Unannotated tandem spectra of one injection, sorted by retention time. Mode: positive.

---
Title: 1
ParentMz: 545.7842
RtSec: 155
productMz: [155.081, 127.086, 244.128, 545.784, 252.134, 70.065, 147.076, 468.748, 156.083, 195.111, 126.055, 420.221, 349.186, 371.697, 469.248, 226.119, 128.089, 517.273, 167.119, 129.101, 485.250, 537.276, 372.199, 98.059, 130.050, 245.132, 420.720, 323.168]
rel_int: [1000, 875, 261, 200, 179, 165, 128, 121, 96, 83, 79, 75, 66, 63, 60, 58, 56, 47, 44, 44, 41, 39, 35, 34, 33, 32, 32, 30]

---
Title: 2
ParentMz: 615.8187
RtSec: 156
productMz: [155.080, 127.086, 244.128, 252.132, 126.054, 195.112, 70.065, 380.228, 253.119, 205.096, 349.186, 283.176, 129.101, 263.102, 167.117, 235.107, 98.059, 147.076, 477.279, 281.113, 226.117, 156.084, 233.090, 457.755, 245.130, 588.801, 538.782, 511.766]
rel_int: [1000, 633, 494, 311, 244, 233, 218, 201, 169, 149, 141, 139, 122, 117, 115, 109, 99, 95, 92, 92, 89, 88, 87, 70, 68, 65, 65, 63]

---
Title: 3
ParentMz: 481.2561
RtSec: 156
productMz: [127.086, 155.081, 380.227, 244.128, 283.175, 129.101, 70.065, 186.123, 157.096, 167.080, 252.133, 381.230, 147.076, 185.091, 229.154, 126.055, 195.111, 284.178, 245.131, 339.165, 264.132, 312.177, 372.223, 128.088, 110.070, 197.091, 156.084, 129.065]
rel_int: [1000, 851, 832, 658, 643, 401, 324, 284, 204, 179, 176, 172, 170, 162, 153, 126, 123, 122, 106, 101, 87, 86, 76, 76, 72, 70, 69, 68]

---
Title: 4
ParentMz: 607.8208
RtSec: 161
productMz: [155.080, 127.086, 244.127, 219.112, 380.227, 247.106, 195.112, 252.133, 126.054, 70.065, 283.175, 556.611, 556.277, 326.684, 235.081, 580.804, 477.281, 349.184, 129.102, 503.769, 237.123, 147.076, 167.117, 581.305, 406.716, 358.189, 110.070, 455.242]
rel_int: [1000, 602, 565, 342, 341, 326, 306, 290, 277, 246, 245, 206, 204, 186, 184, 183, 163, 160, 157, 157, 151, 144, 140, 136, 127, 121, 115, 112]

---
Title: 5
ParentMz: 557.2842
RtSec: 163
productMz: [266.112, 244.127, 70.065, 226.117, 508.284, 183.075, 411.232, 129.102, 126.053, 335.169, 155.080, 127.085, 557.277, 283.139, 267.114, 376.205, 147.076, 363.164, 424.733, 238.117, 509.288, 195.111, 198.122, 186.122, 167.118, 98.059, 283.173, 394.206]
rel_int: [1000, 628, 355, 343, 324, 253, 239, 210, 206, 199, 196, 195, 194, 181, 178, 168, 139, 126, 121, 115, 109, 107, 102, 100, 91, 87, 81, 80]

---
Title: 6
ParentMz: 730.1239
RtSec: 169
productMz: [244.128, 155.080, 127.086, 147.076, 126.054, 252.133, 331.159, 380.225, 245.130, 70.065, 195.112, 349.187, 226.117, 283.175, 167.116, 98.059, 227.102, 129.101, 283.140, 156.083, 157.095, 477.277, 130.049, 185.090, 128.089, 381.229, 332.163, 198.124]
rel_int: [1000, 703, 452, 244, 219, 199, 165, 149, 148, 145, 136, 114, 103, 102, 99, 85, 81, 73, 63, 58, 56, 55, 55, 55, 42, 41, 40, 40]

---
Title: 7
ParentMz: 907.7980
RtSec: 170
productMz: [244.128, 907.797, 380.227, 157.096, 598.822, 185.091, 720.399, 457.758, 283.175, 623.351, 155.081, 226.117, 283.139, 147.076, 599.322, 245.130, 477.280, 817.457, 458.257, 762.875, 467.258, 126.053, 252.134, 70.066, 763.378, 195.111, 129.102, 574.331]
rel_int: [1000, 807, 370, 359, 242, 224, 215, 201, 197, 196, 190, 177, 168, 157, 154, 152, 147, 142, 140, 117, 109, 107, 107, 104, 103, 100, 94, 93]

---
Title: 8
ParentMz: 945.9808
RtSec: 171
productMz: [244.128, 226.118, 157.096, 694.382, 380.227, 945.983, 155.080, 185.090, 283.141, 943.475, 943.139, 283.176, 354.174, 451.263, 695.388, 252.133, 266.113, 70.065, 495.770, 297.154, 127.084, 129.102, 763.377, 198.123, 126.055, 467.254, 347.695, 762.876]
rel_int: [1000, 927, 804, 743, 668, 614, 532, 507, 499, 464, 419, 412, 399, 396, 380, 377, 343, 333, 325, 284, 281, 281, 280, 277, 275, 242, 228, 220]

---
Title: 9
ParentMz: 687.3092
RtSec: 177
productMz: [136.078, 249.163, 277.159, 279.102, 248.091, 411.156, 133.063, 251.107, 250.167, 137.081, 278.162, 231.065, 687.310, 86.098, 555.253, 412.160, 440.224, 394.132, 233.096, 393.146, 392.186, 230.081, 280.106, 249.094, 524.242, 213.054, 252.109]
rel_int: [1000, 751, 483, 265, 264, 247, 171, 153, 127, 95, 88, 81, 77, 60, 58, 52, 49, 48, 47, 43, 42, 40, 39, 28, 24, 24, 20]

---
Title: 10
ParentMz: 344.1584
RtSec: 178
productMz: [136.078, 110.073, 137.081, 84.082, 70.066, 129.106, 86.098, 130.088, 176.122, 176.083, 138.097, 249.161, 93.048, 119.053, 111.074, 115.058, 125.071, 250.163]
rel_int: [1000, 568, 150, 134, 126, 115, 101, 72, 66, 65, 64, 62, 61, 54, 52, 52, 52, 52]

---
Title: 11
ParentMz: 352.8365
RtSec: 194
productMz: [110.071, 120.080, 225.098, 197.101, 70.065, 112.086, 310.155, 277.140, 152.082, 93.044, 242.123, 103.052, 179.091, 121.084, 324.155, 167.092, 111.074, 140.081, 207.103, 165.076, 241.128, 157.108, 235.117, 339.172, 315.146, 207.086, 155.090, 208.070]
rel_int: [1000, 272, 194, 118, 98, 86, 81, 78, 73, 57, 47, 40, 38, 37, 36, 36, 36, 35, 34, 33, 32, 32, 32, 32, 31, 31, 30, 29]

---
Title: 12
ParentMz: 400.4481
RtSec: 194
productMz: [110.070, 120.080, 70.065, 231.122, 188.068, 146.059, 294.165, 235.118, 258.098, 225.097, 84.044, 202.108, 277.139, 197.102, 239.112, 267.105, 275.124, 321.164, 232.122, 176.116, 129.101, 111.073, 252.141, 247.127, 391.219, 159.089, 112.086, 83.059]
rel_int: [1000, 292, 154, 144, 140, 118, 116, 104, 92, 89, 80, 76, 76, 73, 61, 60, 60, 58, 58, 57, 53, 53, 49, 47, 46, 45, 45, 45]

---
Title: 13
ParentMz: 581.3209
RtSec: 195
productMz: [279.132, 261.162, 309.688, 327.212, 310.189, 280.135, 70.065, 214.129, 358.214, 247.165, 197.102, 213.137, 195.112, 424.265, 299.217, 295.690, 328.215, 199.139, 529.310, 335.206, 544.272, 358.716, 266.150, 253.146, 432.257, 407.239, 406.740, 363.200]
rel_int: [1000, 375, 345, 329, 189, 185, 176, 170, 145, 142, 118, 93, 92, 82, 82, 78, 72, 72, 65, 56, 55, 54, 49, 47, 47, 42, 42, 39]

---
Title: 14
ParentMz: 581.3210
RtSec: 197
productMz: [279.132, 309.688, 261.161, 327.212, 214.128, 310.188, 280.136, 70.065, 358.214, 197.101, 247.163, 424.264, 213.138, 195.112, 299.218, 295.692, 358.716, 544.271, 199.138, 529.309, 266.147, 407.239, 110.071, 432.258, 521.316, 335.206, 363.199, 126.055]
rel_int: [1000, 365, 321, 307, 183, 177, 166, 156, 126, 119, 119, 102, 98, 87, 73, 69, 69, 68, 66, 61, 51, 47, 46, 45, 45, 44, 36, 35]

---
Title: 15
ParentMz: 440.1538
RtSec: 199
productMz: [110.070, 136.075, 233.130, 70.064, 120.080, 338.198, 279.133, 231.123, 324.201, 368.202, 239.114, 165.053, 195.110, 386.724, 119.048, 182.079, 327.214, 123.043, 156.075, 372.727, 277.139, 155.081, 227.145, 330.183, 311.182, 137.078, 282.161, 126.053]
rel_int: [1000, 886, 464, 421, 345, 295, 279, 243, 233, 214, 211, 204, 189, 188, 163, 150, 132, 129, 128, 121, 119, 118, 117, 116, 113, 111, 110, 102]

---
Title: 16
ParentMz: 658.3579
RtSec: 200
productMz: [279.132, 386.725, 338.199, 387.226, 435.251, 280.135, 368.202, 338.700, 324.201, 330.183, 544.273, 481.286, 372.728, 70.065, 435.752, 195.112, 233.130, 453.291, 519.297, 578.336, 658.357, 266.148, 282.159, 324.703, 483.777, 421.254, 519.796, 387.728]
rel_int: [1000, 423, 385, 210, 210, 191, 170, 159, 149, 128, 127, 114, 111, 109, 101, 92, 86, 82, 77, 72, 68, 62, 60, 57, 56, 56, 55, 55]

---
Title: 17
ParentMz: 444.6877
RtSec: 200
productMz: [136.075, 110.070, 127.051, 137.078, 86.096, 221.090, 251.101, 145.061, 173.092, 320.123, 250.118, 129.103, 112.084, 132.102, 91.055, 120.082, 233.089, 231.120, 119.049, 146.062, 201.085, 235.115, 290.112, 244.129, 182.083, 148.074, 245.184, 263.098]
rel_int: [1000, 169, 142, 110, 108, 79, 76, 66, 62, 59, 50, 49, 46, 44, 44, 41, 39, 38, 37, 37, 35, 35, 34, 34, 34, 31, 31, 30]

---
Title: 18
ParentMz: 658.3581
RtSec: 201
productMz: [279.132, 386.725, 338.199, 387.226, 435.252, 280.136, 368.201, 338.701, 324.201, 544.272, 70.065, 330.183, 435.752, 481.284, 453.292, 195.112, 578.338, 519.795, 372.726, 378.709, 324.704, 658.358, 282.158, 519.296, 126.054, 266.148, 233.129, 290.175]
rel_int: [1000, 422, 352, 201, 179, 169, 167, 155, 130, 129, 122, 120, 104, 99, 82, 74, 72, 71, 69, 64, 63, 62, 62, 61, 55, 54, 54, 51]

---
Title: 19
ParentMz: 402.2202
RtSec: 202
productMz: [110.071, 120.080, 231.123, 235.118, 70.065, 173.128, 277.138, 258.095, 239.113, 254.159, 321.166, 275.122, 202.109, 176.117, 391.217, 129.102, 294.165, 111.073, 207.122, 267.108, 194.090, 247.128, 252.144, 395.211, 112.086, 138.065, 83.060, 166.060]
rel_int: [1000, 194, 186, 165, 158, 120, 100, 87, 79, 74, 74, 73, 70, 69, 66, 64, 59, 58, 57, 56, 54, 52, 49, 48, 46, 44, 44, 43]

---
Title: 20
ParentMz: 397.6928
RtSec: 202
productMz: [110.070, 120.080, 231.122, 70.065, 225.097, 235.117, 202.107, 239.113, 267.108, 277.141, 258.097, 111.073, 275.123, 138.065, 321.163, 112.086, 395.206, 247.130, 93.044, 194.090, 155.091, 166.059, 176.117, 129.101, 249.097, 314.135, 379.182, 176.081]
rel_int: [1000, 168, 154, 90, 87, 74, 68, 64, 60, 56, 56, 53, 50, 46, 44, 43, 41, 40, 40, 36, 36, 36, 35, 35, 31, 30, 29, 28]

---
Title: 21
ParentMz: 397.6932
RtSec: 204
productMz: [110.071, 120.080, 231.123, 225.097, 235.118, 70.065, 239.112, 112.086, 202.108, 277.140, 267.107, 275.122, 166.059, 194.091, 176.118, 258.096, 321.167, 294.166, 111.074, 129.101, 83.060, 208.071, 138.065, 197.101, 234.135, 221.102, 155.090, 384.191]
rel_int: [1000, 181, 145, 143, 136, 95, 89, 84, 74, 70, 62, 56, 55, 50, 48, 48, 48, 47, 44, 42, 41, 39, 35, 34, 33, 32, 31, 30]

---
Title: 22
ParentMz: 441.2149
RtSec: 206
productMz: [110.071, 136.075, 120.080, 231.124, 165.053, 70.065, 239.114, 182.079, 277.141, 267.107, 119.049, 235.118, 123.045, 103.053, 129.102, 112.085, 225.096, 147.045, 252.144, 156.076, 321.167, 176.117, 91.054, 121.083, 137.079, 84.044, 166.061, 244.126]
rel_int: [1000, 580, 520, 255, 245, 179, 142, 140, 135, 125, 123, 105, 97, 90, 76, 70, 70, 69, 68, 66, 64, 63, 63, 60, 57, 57, 55, 53]

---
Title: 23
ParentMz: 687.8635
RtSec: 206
productMz: [687.864, 480.279, 229.154, 631.321, 383.227, 268.139, 618.307, 631.822, 70.065, 434.231, 481.281, 496.755, 252.132, 286.174, 358.185, 497.257, 155.081, 632.324, 434.732, 240.144, 367.196, 230.156, 325.160, 573.791, 619.312, 545.284, 536.291, 448.227]
rel_int: [1000, 157, 125, 68, 61, 60, 52, 49, 47, 47, 45, 39, 33, 31, 28, 28, 25, 25, 23, 22, 21, 19, 18, 17, 17, 17, 17, 16]

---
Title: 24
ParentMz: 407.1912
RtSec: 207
productMz: [110.070, 136.075, 120.080, 165.054, 225.097, 123.043, 70.065, 182.081, 197.102, 324.152, 119.049, 310.155, 383.688, 112.086, 152.081, 147.044, 277.139, 397.686, 384.191, 137.080, 166.059, 381.197, 374.683, 231.122, 235.116, 314.134, 207.086, 301.149]
rel_int: [1000, 564, 325, 307, 227, 129, 128, 124, 120, 108, 102, 98, 98, 95, 86, 83, 82, 76, 74, 67, 61, 60, 56, 53, 51, 50, 47, 44]

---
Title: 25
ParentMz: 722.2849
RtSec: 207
productMz: [136.075, 248.086, 133.060, 231.061, 336.117, 279.096, 251.102, 411.149, 230.075, 422.165, 137.076, 393.138, 249.087, 221.091, 86.095, 249.160, 394.124, 277.155, 233.092, 273.089, 377.150, 706.842, 213.049, 110.071, 337.120, 709.849, 185.058, 259.105]
rel_int: [1000, 427, 350, 293, 200, 182, 176, 153, 147, 110, 96, 90, 87, 84, 80, 78, 77, 73, 63, 61, 59, 56, 56, 54, 54, 51, 48, 48]

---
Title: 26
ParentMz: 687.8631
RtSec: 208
productMz: [687.863, 480.279, 229.153, 383.227, 631.319, 268.138, 618.308, 481.282, 70.065, 434.231, 155.080, 252.133, 496.753, 631.823, 286.174, 367.198, 448.227, 434.732, 497.254, 632.321, 440.230, 425.717, 545.282, 358.182, 240.145, 536.289, 619.314, 230.155]
rel_int: [1000, 176, 149, 69, 69, 62, 58, 52, 50, 48, 43, 41, 40, 39, 33, 26, 22, 22, 22, 21, 20, 20, 19, 18, 18, 18, 18, 18]

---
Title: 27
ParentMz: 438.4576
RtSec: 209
productMz: [110.071, 136.075, 120.080, 231.123, 165.053, 70.065, 119.049, 182.080, 239.112, 235.119, 267.107, 147.044, 123.044, 129.101, 321.166, 277.139, 204.102, 166.060, 294.166, 275.124, 395.205, 212.117, 249.097, 138.065, 111.073, 221.102, 155.090, 232.124]
rel_int: [1000, 473, 333, 301, 229, 173, 166, 141, 122, 120, 101, 97, 88, 84, 80, 79, 72, 70, 68, 68, 59, 59, 56, 54, 53, 51, 50, 49]

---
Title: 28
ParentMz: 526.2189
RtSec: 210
productMz: [136.075, 165.054, 182.080, 110.071, 137.078, 86.096, 251.100, 336.118, 119.049, 123.043, 91.054, 221.092, 202.081, 233.090, 120.080, 132.102, 250.118, 148.074, 127.049, 273.087, 290.113, 145.060, 302.110, 193.097, 147.043, 205.096, 404.154, 291.099]
rel_int: [1000, 114, 107, 105, 97, 87, 69, 69, 52, 49, 48, 47, 38, 37, 35, 31, 29, 28, 28, 28, 27, 26, 26, 25, 25, 24, 24, 23]

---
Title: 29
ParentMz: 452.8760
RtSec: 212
productMz: [110.070, 136.075, 120.080, 165.053, 275.123, 202.107, 258.097, 182.079, 70.065, 123.044, 247.131, 179.091, 225.098, 112.086, 137.078, 91.054, 381.195, 392.684, 301.813, 231.128, 120.055, 140.082, 93.044, 252.791, 310.160, 195.089, 235.115, 197.100]
rel_int: [1000, 702, 359, 303, 247, 218, 210, 188, 177, 146, 105, 98, 97, 95, 94, 77, 73, 70, 67, 65, 63, 63, 62, 61, 61, 59, 56, 53]

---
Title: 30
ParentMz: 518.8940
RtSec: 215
productMz: [136.075, 110.071, 182.081, 165.053, 225.098, 120.080, 397.688, 119.048, 129.101, 137.078, 398.190, 383.690, 217.132, 157.059, 209.101, 147.042, 166.060, 197.102, 297.107, 123.045, 84.080, 231.122, 245.126, 324.651, 375.183, 505.745, 235.118, 321.167]
rel_int: [1000, 762, 316, 313, 200, 179, 153, 127, 127, 99, 97, 92, 91, 76, 76, 71, 70, 69, 68, 59, 58, 58, 57, 57, 56, 56, 53, 52]

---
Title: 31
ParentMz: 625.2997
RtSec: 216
productMz: [622.025, 310.211, 623.028, 409.277, 197.127, 211.143, 540.003, 279.132, 136.075, 183.149, 169.131, 558.014, 155.080, 381.284, 311.213, 423.294, 86.097, 477.986, 393.966, 336.154, 522.364, 410.279, 127.086, 213.159, 185.163, 455.987, 475.992, 528.334]
rel_int: [1000, 327, 256, 160, 158, 145, 135, 111, 106, 61, 57, 53, 52, 51, 48, 47, 43, 43, 43, 42, 40, 39, 38, 35, 33, 30, 27, 27]

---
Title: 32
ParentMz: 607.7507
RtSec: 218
productMz: [136.075, 182.079, 110.072, 119.048, 165.054, 120.081, 137.076, 251.100, 454.160, 129.101, 377.143, 262.119, 336.113, 155.079, 247.111, 202.082, 221.090, 337.169, 231.118, 233.087, 279.135, 263.142, 217.130, 339.207, 102.055, 235.114, 478.579, 229.153]
rel_int: [1000, 121, 117, 111, 94, 93, 88, 59, 57, 54, 54, 52, 51, 50, 48, 47, 45, 43, 40, 39, 39, 38, 38, 38, 38, 36, 36, 36]

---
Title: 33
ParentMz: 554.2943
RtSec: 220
productMz: [389.215, 279.133, 195.112, 376.185, 120.080, 181.114, 219.148, 292.164, 390.220, 473.237, 126.055, 486.269, 70.065, 361.222, 244.136, 377.187, 280.135, 458.275, 264.169, 441.250, 341.180, 247.144, 167.116, 487.270, 98.059, 136.074, 474.241, 538.301]
rel_int: [1000, 933, 732, 556, 534, 458, 458, 453, 301, 246, 238, 237, 222, 212, 206, 164, 157, 140, 127, 117, 100, 93, 91, 87, 85, 84, 82, 77]

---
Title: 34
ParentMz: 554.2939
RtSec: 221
productMz: [389.216, 279.132, 195.111, 376.185, 120.080, 292.163, 219.147, 181.114, 70.065, 390.219, 473.238, 126.054, 244.135, 361.224, 458.274, 280.135, 486.266, 377.186, 441.245, 167.116, 136.075, 341.180, 247.139, 293.166, 362.225, 538.301, 207.129, 474.243]
rel_int: [1000, 972, 766, 610, 581, 500, 466, 436, 315, 314, 298, 280, 208, 196, 172, 169, 165, 154, 149, 147, 122, 115, 113, 106, 96, 92, 87, 85]

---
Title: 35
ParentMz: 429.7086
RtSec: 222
productMz: [405.222, 286.149, 120.080, 136.075, 241.129, 165.053, 258.154, 406.225, 70.065, 182.079, 112.086, 269.124, 157.108, 123.043, 110.071, 119.049, 287.152, 229.154, 217.131, 388.194, 227.101, 147.042, 143.117, 199.107, 121.082, 137.078, 259.159, 242.131]
rel_int: [1000, 799, 667, 604, 452, 409, 293, 283, 253, 241, 190, 165, 146, 140, 124, 120, 116, 108, 97, 85, 76, 75, 70, 64, 55, 54, 54, 53]

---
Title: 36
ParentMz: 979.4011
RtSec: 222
productMz: [203.138, 500.304, 86.096, 582.247, 167.080, 280.164, 298.174, 697.274, 453.205, 796.345, 185.090, 254.112, 587.338, 339.164, 411.255, 501.306, 583.252, 244.091, 869.329, 498.288, 680.251, 797.342, 228.133, 227.174, 383.263, 204.085, 869.827, 522.285]
rel_int: [1000, 881, 792, 557, 483, 452, 451, 402, 396, 379, 354, 348, 324, 312, 286, 274, 232, 228, 219, 201, 200, 194, 184, 181, 178, 176, 172, 172]

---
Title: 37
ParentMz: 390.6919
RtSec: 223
productMz: [324.173, 228.128, 219.124, 333.177, 281.137, 324.674, 210.118, 383.194, 187.106, 267.160, 365.183, 217.127, 237.132, 347.174, 231.122, 86.096, 338.174, 276.168, 240.129, 226.131, 235.137, 390.692, 333.681, 302.180, 384.193, 284.141, 142.086, 249.135]
rel_int: [1000, 836, 733, 691, 654, 513, 506, 474, 404, 398, 397, 352, 349, 340, 339, 302, 278, 276, 267, 261, 250, 245, 232, 215, 214, 204, 193, 182]

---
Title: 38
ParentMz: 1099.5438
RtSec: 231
productMz: [244.128, 204.086, 147.075, 389.180, 245.132, 226.118, 138.055, 856.431, 126.055, 758.874, 355.161, 366.141, 857.426, 186.074, 856.941, 632.304, 261.125, 168.064, 227.102, 372.189, 144.064, 758.377, 233.128, 1034.002, 390.188, 354.177, 614.283, 468.245]
rel_int: [1000, 189, 177, 176, 103, 101, 99, 97, 81, 81, 77, 73, 73, 73, 73, 71, 68, 65, 62, 54, 50, 50, 46, 42, 41, 40, 38, 37]

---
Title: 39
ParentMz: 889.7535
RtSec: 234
productMz: [244.128, 389.181, 355.160, 147.076, 226.117, 136.075, 614.290, 245.131, 227.102, 857.412, 261.122, 233.128, 278.149, 632.300, 390.184, 486.232, 615.291, 858.415, 886.369, 211.143, 70.065, 356.163, 183.148, 354.175, 101.070, 728.354, 374.206, 209.091]
rel_int: [1000, 320, 206, 162, 152, 135, 132, 130, 112, 99, 93, 93, 71, 67, 63, 60, 56, 55, 55, 55, 53, 49, 49, 47, 41, 39, 36, 35]

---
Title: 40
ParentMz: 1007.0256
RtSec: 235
productMz: [1007.026, 585.300, 263.137, 586.305, 323.170, 875.462, 226.117, 268.139, 204.085, 244.128, 878.426, 578.312, 136.074, 875.965, 533.303, 488.248, 70.066, 714.373, 264.140, 664.862, 700.381, 879.422, 325.162, 861.459, 861.965, 932.991, 126.055, 665.361]
rel_int: [1000, 81, 34, 29, 24, 16, 15, 12, 11, 10, 9, 9, 9, 9, 7, 7, 7, 6, 6, 6, 6, 6, 6, 6, 6, 6, 6, 6]

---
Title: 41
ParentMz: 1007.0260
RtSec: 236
productMz: [1007.025, 263.138, 585.301, 226.116, 389.184, 136.075, 826.375, 614.289, 586.296, 323.171, 204.085, 292.128, 310.137, 862.404, 355.160, 728.360, 183.147, 875.971, 126.055, 863.407, 846.434, 293.111, 615.292, 268.139, 438.233, 875.465, 138.054, 535.284]
rel_int: [1000, 87, 78, 71, 70, 65, 45, 41, 41, 40, 40, 40, 39, 37, 34, 30, 27, 25, 24, 23, 22, 21, 20, 20, 20, 19, 19, 18]

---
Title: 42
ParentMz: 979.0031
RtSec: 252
productMz: [473.238, 376.184, 861.445, 667.342, 570.290, 862.451, 596.808, 474.240, 548.282, 668.347, 279.134, 597.310, 571.292, 863.450, 377.189, 394.206, 136.074, 645.337, 264.170, 645.837, 411.151, 764.386, 195.111, 126.054, 167.115, 597.812, 169.097, 248.087]
rel_int: [1000, 739, 716, 649, 586, 391, 358, 270, 253, 242, 232, 218, 169, 153, 152, 147, 134, 133, 130, 113, 104, 103, 91, 91, 91, 91, 86, 85]

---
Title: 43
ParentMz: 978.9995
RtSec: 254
productMz: [376.184, 473.236, 667.343, 570.289, 861.449, 596.808, 862.450, 571.291, 597.308, 474.239, 548.281, 668.339, 136.075, 279.131, 394.206, 645.837, 264.168, 764.400, 615.328, 167.118, 498.749, 323.172, 863.452, 195.111, 693.854, 567.299, 377.187, 669.347]
rel_int: [1000, 980, 922, 917, 782, 518, 411, 403, 293, 281, 272, 258, 248, 223, 220, 211, 196, 192, 178, 176, 155, 153, 144, 143, 143, 134, 131, 128]

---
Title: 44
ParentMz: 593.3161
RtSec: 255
productMz: [120.080, 235.118, 249.122, 277.117, 86.096, 207.124, 132.102, 110.071, 398.182, 136.076, 121.084, 236.121, 273.132, 155.080, 399.257, 268.163, 166.061, 348.200, 301.128, 250.128, 318.142, 278.118, 552.253, 511.266, 399.180, 370.189, 233.129, 562.321]
rel_int: [1000, 835, 620, 554, 322, 260, 254, 206, 191, 186, 176, 168, 167, 157, 120, 111, 110, 110, 108, 95, 93, 91, 89, 87, 82, 79, 63, 58]

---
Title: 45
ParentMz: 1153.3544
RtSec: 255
productMz: [279.133, 1080.073, 280.136, 1079.572, 835.431, 1080.577, 544.274, 983.020, 982.523, 818.093, 885.970, 885.468, 934.495, 662.359, 983.521, 1081.077, 662.861, 836.435, 641.325, 933.996, 875.461, 875.961, 850.443, 837.442, 818.427, 70.065, 817.758, 195.111]
rel_int: [1000, 164, 156, 117, 109, 96, 91, 90, 67, 59, 56, 55, 55, 55, 55, 53, 51, 51, 51, 50, 50, 47, 47, 45, 45, 42, 42, 41]

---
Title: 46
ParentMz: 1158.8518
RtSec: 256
productMz: [279.132, 1158.849, 280.136, 1080.075, 835.431, 1080.575, 1079.571, 544.273, 982.520, 983.024, 818.090, 70.065, 818.430, 934.494, 885.968, 875.455, 933.996, 641.327, 1081.078, 983.522, 850.438, 875.958, 195.113, 662.363, 885.466, 662.862, 836.432, 126.053]
rel_int: [1000, 646, 190, 148, 115, 114, 102, 93, 81, 72, 67, 64, 60, 59, 54, 50, 50, 49, 49, 48, 48, 48, 47, 45, 45, 44, 43, 42]

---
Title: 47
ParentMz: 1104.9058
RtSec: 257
productMz: [473.237, 376.185, 861.446, 570.289, 667.341, 862.450, 279.133, 474.241, 668.345, 571.294, 818.094, 377.188, 1104.906, 714.378, 850.443, 818.425, 817.758, 850.110, 875.959, 850.777, 195.112, 264.170, 714.880, 875.458, 167.117, 863.454, 764.393, 784.739]
rel_int: [1000, 911, 690, 627, 553, 344, 255, 248, 224, 208, 206, 188, 184, 175, 162, 157, 146, 137, 135, 134, 131, 123, 119, 116, 102, 93, 92, 91]

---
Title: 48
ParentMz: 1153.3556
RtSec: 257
productMz: [279.133, 280.136, 1080.072, 1079.574, 1080.574, 835.431, 544.274, 982.519, 662.360, 818.093, 983.021, 875.460, 641.327, 933.994, 885.968, 850.444, 195.113, 817.758, 70.065, 836.432, 885.471, 1081.077, 875.959, 934.494, 662.863, 983.523, 714.377, 941.010]
rel_int: [1000, 187, 154, 126, 97, 92, 90, 86, 74, 67, 67, 62, 56, 55, 55, 54, 54, 53, 52, 52, 50, 48, 48, 48, 45, 45, 44, 40]

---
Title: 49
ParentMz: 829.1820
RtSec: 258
productMz: [376.185, 473.238, 667.341, 714.377, 279.133, 714.879, 570.289, 302.149, 195.112, 323.169, 668.344, 715.381, 474.240, 70.065, 377.188, 292.164, 155.081, 575.295, 331.175, 120.080, 274.154, 571.292, 217.132, 700.379, 389.216, 678.858, 212.138, 126.054]
rel_int: [1000, 910, 819, 771, 623, 620, 593, 447, 338, 319, 305, 255, 241, 227, 218, 217, 211, 198, 194, 192, 188, 186, 184, 179, 161, 157, 157, 152]

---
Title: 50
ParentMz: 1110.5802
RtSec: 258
productMz: [473.237, 376.185, 861.446, 570.290, 667.341, 862.449, 474.240, 668.345, 1104.903, 377.188, 571.293, 818.091, 1105.239, 279.132, 714.377, 1105.572, 850.441, 817.758, 714.878, 818.427, 850.776, 1104.571, 863.452, 850.108, 875.960, 875.459, 264.170, 764.393]
rel_int: [1000, 924, 711, 622, 583, 370, 315, 235, 223, 222, 221, 219, 219, 217, 190, 170, 169, 158, 156, 137, 127, 124, 114, 113, 111, 101, 100, 97]

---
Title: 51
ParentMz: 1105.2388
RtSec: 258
productMz: [473.237, 376.185, 861.446, 570.289, 667.342, 862.449, 474.240, 279.133, 668.344, 818.093, 377.188, 571.292, 850.443, 817.756, 714.377, 1105.240, 818.425, 195.112, 875.458, 875.960, 714.879, 850.108, 850.776, 264.169, 785.069, 764.394, 167.117, 784.736]
rel_int: [1000, 901, 631, 626, 603, 295, 251, 247, 224, 212, 202, 201, 174, 167, 162, 149, 135, 130, 130, 128, 126, 123, 119, 114, 101, 96, 93, 90]

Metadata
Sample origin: Homo sapiens
Mass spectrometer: maXis
Treatment: before tooth brushing
Material: saliva
Time: time point 7
Extract: methanol
Title: SEED - Saliva Metabolomics
